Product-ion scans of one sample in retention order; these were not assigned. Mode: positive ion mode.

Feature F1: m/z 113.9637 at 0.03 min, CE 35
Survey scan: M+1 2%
abundant (40-100%): [73.0312, 101.9053]
less abundant (10-40%): [85.0947, 98.9228]
low abundance (0-10%): [72.0899, 87.0030, 68.0306, 74.0852, 90.9389]

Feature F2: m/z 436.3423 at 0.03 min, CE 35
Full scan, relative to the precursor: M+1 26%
abundant (40-100%): [391.1515]

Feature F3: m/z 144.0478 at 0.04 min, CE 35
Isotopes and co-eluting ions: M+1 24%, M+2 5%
abundant (40-100%): [126.1535]
less abundant (10-40%): [100.0653, 103.0147, 98.0313, 102.0593, 84.9196, 114.0275]
low abundance (0-10%): [99.1202, 116.1227, 115.0263, 120.9275, 129.9308]

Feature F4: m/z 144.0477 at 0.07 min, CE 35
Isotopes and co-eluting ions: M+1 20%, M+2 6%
abundant (40-100%): [126.0914, 100.0206]
less abundant (10-40%): [98.0753, 103.0539, 102.0506, 85.0058, 115.9748]
low abundance (0-10%): [114.0885, 98.8977]

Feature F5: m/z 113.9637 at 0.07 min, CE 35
abundant (40-100%): [73.0102]
less abundant (10-40%): [96.0750, 86.1069, 70.0065, 72.0619]
low abundance (0-10%): [85.0736, 83.0503, 96.9983, 55.0764, 78.9749]

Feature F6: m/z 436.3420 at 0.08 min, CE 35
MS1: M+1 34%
abundant (40-100%): [391.0211]
less abundant (10-40%): [390.3226]

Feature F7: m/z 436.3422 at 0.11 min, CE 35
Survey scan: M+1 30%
abundant (40-100%): [391.0421]
less abundant (10-40%): [390.2519]

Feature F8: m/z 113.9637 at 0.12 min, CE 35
abundant (40-100%): [72.9594]
less abundant (10-40%): [72.0381, 96.9851, 96.0253, 70.0980, 69.0551, 104.9807, 87.0260]
low abundance (0-10%): [58.0075, 57.0522]

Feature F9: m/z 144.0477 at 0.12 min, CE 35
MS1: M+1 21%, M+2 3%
abundant (40-100%): [125.9980, 102.9921]
less abundant (10-40%): [99.9885, 98.0440, 122.8493, 102.0172, 113.0549, 133.1782]
low abundance (0-10%): [116.1003, 114.0950, 70.9863, 121.0877, 86.1078]

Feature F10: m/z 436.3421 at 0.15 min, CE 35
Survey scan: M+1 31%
abundant (40-100%): [391.0656]
low abundance (0-10%): [390.3943]

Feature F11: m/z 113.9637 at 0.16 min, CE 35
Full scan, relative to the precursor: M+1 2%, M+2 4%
abundant (40-100%): [92.9021, 72.9226]
less abundant (10-40%): [96.1040, 85.9871, 97.0875, 70.0787, 79.0786]
low abundance (0-10%): [68.9691]

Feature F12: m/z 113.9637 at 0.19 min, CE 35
abundant (40-100%): [72.9679, 96.1330, 101.9330, 97.1040]
less abundant (10-40%): [104.8839, 67.9527, 84.9783, 69.0243, 79.0244, 72.0882, 59.0236]
low abundance (0-10%): [55.9572, 91.0812]

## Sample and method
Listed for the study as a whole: Physcomitrium patens, blank sample
Mass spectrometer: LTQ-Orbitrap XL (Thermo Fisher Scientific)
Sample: strain: Gransden; treatment: 18O treatment; tissue: gametophore; organism: Physcomitrium patens
Study: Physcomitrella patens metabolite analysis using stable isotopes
